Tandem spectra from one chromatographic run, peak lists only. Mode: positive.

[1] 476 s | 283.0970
211.1270	21
223.1121	10
235.0780	20
236.0751	6
239.1041	100
240.0530	16
247.1101	21
248.0531	4
265.1260	24
266.1121	5

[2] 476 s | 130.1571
103.0800	100

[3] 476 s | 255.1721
142.1240	17
164.1371	41
178.9690	17
180.9860	20
183.0890	19
185.1210	20
186.9751	13
198.0870	31
199.2120	13
200.0511	26
211.1070	18
214.1920	29
224.0120	13
227.0630	62
228.0380	46
236.0830	29
237.0591	100
238.0901	82

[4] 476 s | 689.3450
340.1801	8
408.4720	11
422.1571	16
436.2211	29
437.2610	12
464.2780	20
465.2830	9
479.1951	5
493.2001	33
494.0960	10
521.2421	18
547.2930	10
592.2261	7
660.5511	6
661.3840	100
662.3680	38
671.3430	33
672.3260	18

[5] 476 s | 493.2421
283.1040	5
294.2280	5
351.1641	10
379.3130	5
380.1201	10
381.2271	5
396.1771	6
406.1260	10
407.1841	6
408.2460	8
422.2360	6
436.1790	26
448.2821	10
465.2031	100
466.2021	16
475.2470	43
476.2661	12

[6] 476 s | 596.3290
197.1871	4
272.1490	19
329.1171	24
493.2060	9
521.2921	100
522.2191	32
578.2400	8
579.2070	8

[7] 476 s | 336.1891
149.0970	13
175.0870	19
192.1621	26
194.1260	11
204.1231	36
205.1441	12
288.1371	13
289.1161	14
290.1651	33
291.1530	27
300.1570	48
300.9921	15
307.1360	11
308.2591	16
309.1380	15
317.2050	16
318.1301	100
319.1331	41

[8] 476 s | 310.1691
159.0221	6
249.0921	13
267.0840	15
275.1250	41
276.1550	10
281.1701	6
292.1131	100
293.1230	79
294.1111	15

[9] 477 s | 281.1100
122.0841	6
130.0761	74
131.0591	10
150.0081	42
152.0470	100
152.9781	6
221.0031	7
225.1640	7
252.1071	6
253.0931	8
263.0721	46
264.0961	22
271.1290	5
271.9441	4

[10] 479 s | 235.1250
130.0711	11
150.0800	6
150.9991	24
162.0680	7
167.0750	12
172.1451	14
175.0571	15
179.1291	50
190.2311	22
206.1851	22
207.1190	100
208.0600	31
217.1431	13
218.1071	50
219.1111	7

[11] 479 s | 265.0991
166.9641	24
169.0520	14
193.0301	9
195.0671	40
206.0750	9
208.0990	15
211.1241	31
212.0410	9
222.0481	54
223.1291	100
224.0780	12
235.0891	91
236.0831	64
237.1291	61
238.0750	7
245.9501	10
247.1241	90
248.0220	15

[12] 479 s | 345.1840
141.1011	5
169.1501	27
169.9960	4
172.0931	48
177.1101	5
200.0751	6
226.1561	89
227.0650	7
243.1401	64
244.0961	8
248.1811	53
249.0910	5
271.1651	100
272.1441	18
328.1581	24

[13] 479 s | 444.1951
276.1581	18
283.0471	41
328.0921	10
347.2110	11
373.1461	22
375.1910	91
376.1131	20
396.1440	30
399.0730	10
401.2541	9
408.2310	11
415.2700	10
416.1880	100
417.0730	15
425.0710	23
426.1320	79
427.1511	28
429.0320	9

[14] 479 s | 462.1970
318.1920	9
396.1291	41
397.1461	8
426.1990	23
434.1490	5
443.3891	5
444.1500	100
445.1210	20

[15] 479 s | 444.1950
396.2480	100
397.2231	7
408.1620	23
409.2420	5
426.1870	54
427.1641	8

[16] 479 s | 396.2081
164.0881	14
188.0470	6
210.0360	22
210.9201	6
283.0760	100
284.0821	25
350.2290	31
351.1290	8
378.0640	5

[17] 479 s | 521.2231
283.0351	9
375.2490	11
377.8721	10
408.1721	23
423.0130	15
424.1920	8
434.0011	12
450.1801	10
452.2631	38
454.1050	9
455.2801	16
456.0930	15
485.1420	18
493.3121	34
494.2480	19
502.2041	29
503.2610	100
504.2480	44

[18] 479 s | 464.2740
211.2540	5
226.0611	8
254.1541	10
268.1890	8
322.2680	12
351.2050	6
377.4131	11
436.2161	100
437.3500	30
446.2711	13
447.1941	5

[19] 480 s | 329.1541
155.0090	20
174.9911	5
226.2011	28
254.1001	100
255.1741	7
311.1911	11

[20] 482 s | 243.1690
172.1051	100
173.0690	10
198.1450	69
199.0891	9
200.0811	67
201.0291	8
216.0841	12
226.0671	21

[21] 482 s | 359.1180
172.1731	8
243.0470	93
243.9960	20
252.0961	6
280.1711	5
281.1240	10
285.0941	7
288.1360	4
297.1471	10
316.0760	100
317.0740	21
323.0941	6
341.1081	31
342.0930	8

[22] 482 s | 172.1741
145.0441	100
145.9471	17
157.0471	35
158.0600	6

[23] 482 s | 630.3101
318.1691	7
403.2550	10
415.1691	10
431.1701	19
446.1301	8
460.2761	5
483.2121	5
502.2601	29
517.2090	42
518.2120	6
557.2820	6
559.2761	12
573.2181	7
585.3231	16
602.2801	100
603.3021	17
612.2961	78
613.2820	16

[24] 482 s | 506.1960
171.0660	12
189.0401	27
318.1391	100
319.1031	10
336.1441	16
431.1421	7

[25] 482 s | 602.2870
335.1720	30
344.1240	21
415.1511	32
429.1050	21
438.1830	11
457.1730	47
458.1441	17
472.4471	16
517.2120	36
518.2220	14
528.2480	86
529.2021	60
557.2451	39
558.3500	29
559.2730	37
584.5181	9
585.2661	100
586.2831	41

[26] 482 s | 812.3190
387.2180	7
415.1381	7
444.1660	7
472.2050	17
495.2401	6
571.3000	12
642.1901	7
656.2371	8
695.1931	8
697.2850	6
713.2850	28
714.2681	9
715.3840	5
767.3251	8
784.3571	48
785.3701	27
794.2971	100
795.2860	42

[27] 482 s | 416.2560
171.0271	7
242.0610	20
313.2001	38
314.1050	5
341.1891	100
342.1201	20
387.2001	5

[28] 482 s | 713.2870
415.0800	5
543.2840	7
616.2571	4
642.2831	13
643.1791	12
685.3271	28
686.1230	8
695.2640	100
696.2491	46

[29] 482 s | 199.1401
68.0901	4
86.0721	100
136.1261	44
143.0351	10
153.1571	35
154.1770	16
171.0981	19
172.1231	4
181.1551	19

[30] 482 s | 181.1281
67.9771	6
70.0811	11
112.1001	15
113.1301	11
136.0800	10
153.1101	100
154.0490	6

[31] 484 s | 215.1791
68.0121	6
120.1401	94
170.1311	16
187.1531	100

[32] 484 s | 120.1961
90.9880	5
103.0441	100
103.9021	4

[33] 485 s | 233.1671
67.9981	5
86.0761	78
120.1341	100
170.1131	23
173.0691	6
187.1721	9
188.1421	19
205.1350	5
215.1221	7

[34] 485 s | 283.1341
211.1181	21
223.1091	11
235.1301	21
236.0441	5
239.1051	100
240.0441	18
247.0721	19
248.0571	4
265.0810	23
266.0480	5

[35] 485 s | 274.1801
178.0371	7
193.1041	100
229.1640	28
230.1020	6
246.2121	5

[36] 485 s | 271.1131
154.8810	7
173.0611	49
174.0910	100
174.9161	19
181.0281	7
188.9701	10
192.9740	6
215.1631	9
222.1671	7
224.9800	9
226.1311	88
229.1111	18
242.0660	7
243.2061	15
253.0631	22
254.0981	22
255.2841	9
257.0251	7

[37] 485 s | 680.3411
396.2341	4
453.2000	12
552.1771	5
563.2161	5
581.2010	22
635.3091	6
652.2860	17
653.2581	6
662.2621	100
663.3491	17

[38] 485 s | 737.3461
396.2860	5
435.1460	6
453.2471	6
479.2050	5
507.1681	5
510.3391	7
552.2720	5
553.4020	5
609.3701	5
620.3041	5
623.4871	7
638.2510	19
692.2550	5
693.4070	5
708.2950	4
709.3201	24
719.3521	100
720.3470	35

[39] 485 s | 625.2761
336.1980	4
354.2241	14
425.2090	14
435.1631	22
453.2591	100
454.0511	5
471.3521	4
492.2191	23
510.2961	43
511.2211	7
607.3171	7

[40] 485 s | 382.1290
264.1091	18
265.0800	34
266.0731	28
308.0661	17
322.0751	18
333.0650	22
334.1421	15
335.0840	15
336.1111	17
337.1250	23
352.0960	15
353.1931	100
354.1571	60
355.1591	20
363.1330	50
364.2360	45
365.1651	48
366.1541	19

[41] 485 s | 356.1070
183.0930	4
238.0511	8
239.0511	5
240.0481	100
241.0510	20
266.0260	8
279.1381	6
282.0551	29
294.9580	5
296.1150	21
308.0340	6
310.0681	11
312.0741	6
325.9680	9
338.0100	29
339.0190	11

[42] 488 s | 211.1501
167.1381	11
169.1220	56
169.9771	8
193.0001	100
194.0741	14
205.1410	13
206.1370	20
207.0691	6

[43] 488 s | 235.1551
151.0550	7
175.0111	5
179.1071	16
190.1550	6
206.1131	18
207.0971	100
208.1461	31
217.2051	8
218.0291	9
219.2111	9

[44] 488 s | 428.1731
257.9800	15
266.9810	13
284.0640	15
296.1941	13
299.1091	17
314.1001	12
315.1070	15
330.9971	15
341.0910	29
382.0030	16
383.1841	14
392.3101	21
400.1301	67
401.1681	29
409.1281	33
410.1790	100
411.1701	93
412.2941	17

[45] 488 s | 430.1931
283.1701	15
314.9041	16
315.9521	13
342.0401	26
343.0691	15
357.1580	17
364.2200	12
382.0890	14
384.1170	16
385.0480	12
393.1581	13
394.2610	23
401.2031	35
402.1641	41
411.1920	66
412.1740	100
413.2151	43
420.9420	18

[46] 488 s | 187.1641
70.0301	26
120.0581	33
158.1291	6
160.1251	76
161.1231	10
170.0611	100
171.0801	11

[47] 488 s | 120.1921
93.0361	6
103.0551	100
104.1351	13

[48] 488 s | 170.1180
91.0960	12
92.0841	5
128.9991	8
141.1080	11
142.1770	4
143.0771	67
144.0180	6
153.0831	100
154.0771	21
154.9830	9

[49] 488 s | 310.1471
154.0460	4
159.0981	4
249.0971	14
267.0641	11
275.1580	36
276.1421	7
281.0970	6
292.1141	100
293.1400	60
294.0821	9

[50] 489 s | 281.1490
130.0031	57
130.9541	4
150.0091	33
152.0451	100
153.0360	9
225.0491	5
248.9951	4
263.1141	37
264.0861	11

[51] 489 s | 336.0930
174.9931	24
192.0321	40
204.1201	48
221.1550	16
225.1231	22
278.9951	17
288.0861	25
289.2000	56
290.2251	71
291.1340	31
292.0811	48
293.0571	24
300.1360	52
307.2570	38
308.2110	28
317.1730	56
318.1500	100
319.1480	42

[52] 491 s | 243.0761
172.1411	100
173.1871	13
198.1151	70
199.0931	8
200.0921	66
201.0620	8
216.0470	12
226.0290	18

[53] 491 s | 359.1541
157.1631	4
172.0730	6
214.1380	7
228.0030	6
243.0590	94
244.0271	19
252.0420	8
254.2331	5
280.9111	8
285.1691	13
288.1400	4
297.0441	13
315.1220	5
316.1440	100
317.0741	15
323.1720	8
341.2220	39
342.0091	9

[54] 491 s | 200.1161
169.9860	5
171.1710	11
172.1151	100
173.1270	15

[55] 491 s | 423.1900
279.1591	16
357.2070	97
387.2101	8
405.2320	100

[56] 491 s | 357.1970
143.0631	5
164.0761	12
171.0651	14
175.1671	9
198.1261	49
199.1561	10
210.1411	48
211.0941	5
244.1231	12
311.1851	100
312.1541	29

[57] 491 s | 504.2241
334.1770	6
339.1271	7
384.1391	4
429.1471	12
458.1941	20
476.2301	21
486.2440	100
487.2111	7

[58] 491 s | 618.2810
213.1210	14
445.1020	22
473.1311	19
521.2651	13
549.2271	33
551.2371	45
552.1810	32
563.1690	12
572.2161	17
574.3370	10
581.2350	63
582.1551	65
590.2751	100
591.3311	20
599.2850	47
600.2230	51
601.3170	10
608.8751	10

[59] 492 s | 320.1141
120.1261	24
275.0911	67
275.9321	5
292.1291	100
293.0191	6

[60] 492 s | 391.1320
145.1200	4
166.0760	6
219.1521	6
274.1120	16
302.1031	100
303.0800	11
318.2090	14
345.1450	7
362.1431	5
363.1320	13
364.0560	5
372.2641	12
373.1550	51
374.1630	13

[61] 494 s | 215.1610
67.9941	7
70.0290	5
120.0531	100
121.0620	5
170.0831	16
187.1901	97
188.1520	9

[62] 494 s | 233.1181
68.0290	5
86.0291	81
120.1021	100
170.1151	21
187.0240	8
187.9931	23
205.0931	6
215.1131	5

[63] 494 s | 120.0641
93.1360	38
103.0131	100

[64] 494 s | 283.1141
211.1030	22
223.1550	10
235.1221	22
236.1100	6
237.1391	19
239.1050	100
240.0591	16
247.0781	21
248.0760	5
265.1020	23
266.0721	5

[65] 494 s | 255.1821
169.0461	7
181.1011	6
187.0451	13
199.1251	100
200.1181	10
212.1251	10
213.0251	11
219.1790	6
225.1461	20
237.1611	22

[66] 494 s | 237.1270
151.0950	6
166.9661	6
169.0271	63
169.8640	5
181.0651	100
182.0981	5
193.0660	5
195.0751	27
208.1100	14
219.1350	9

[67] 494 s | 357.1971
143.0561	6
164.1031	12
171.0661	14
175.1181	9
198.0881	48
199.0711	10
210.1201	50
211.0630	5
244.0691	12
244.9960	4
311.1731	100
312.1421	32

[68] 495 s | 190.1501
57.9471	18
109.0520	7
130.0991	10
132.9700	7
145.9480	13
148.1051	24
162.1001	54
163.0851	6
172.0901	100
173.1290	7
177.2301	7

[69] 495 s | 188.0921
57.9790	7
80.8730	6
85.0030	6
99.0870	5
118.0940	7
120.9990	11
122.0040	6
132.0961	10
133.9390	5
142.0961	19
145.0580	13
146.0001	57
147.0110	26
159.1751	50
160.0630	100
161.1171	72
170.0461	22
173.9960	5

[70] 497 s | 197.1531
84.0561	9
129.0191	100
141.0511	12
169.1651	21

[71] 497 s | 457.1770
313.1501	13
391.1660	72
392.0930	10
421.1841	7
439.1910	100
440.1600	10

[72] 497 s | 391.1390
128.0881	9
130.0690	5
143.0801	12
153.0321	5
171.1151	22
172.0491	4
175.1031	10
198.0941	83
199.1510	16
244.1261	88
245.0281	18
345.1750	100
346.1500	40

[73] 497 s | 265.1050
167.0561	31
169.0740	24
195.0430	41
207.1751	18
208.1361	22
211.0561	45
219.0730	14
220.1340	18
221.2121	16
222.0581	68
223.0871	100
224.0160	25
235.1331	92
236.0740	67
237.1150	83
238.0901	30
246.1551	20
247.1230	94

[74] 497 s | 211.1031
167.0091	11
169.0381	60
170.0041	12
182.0730	7
183.1331	7
193.1161	100
194.0600	14
195.2070	6
205.1091	28
206.1340	19
207.0821	14

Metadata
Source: Trichophyton erinacei
Mass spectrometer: Orbitrap Fusion
Sample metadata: strain: IMI 101051; extract: HP-20 resin, acetone eluate; medium: Sabouraud dextrose broth; material: culture broth extract
Study: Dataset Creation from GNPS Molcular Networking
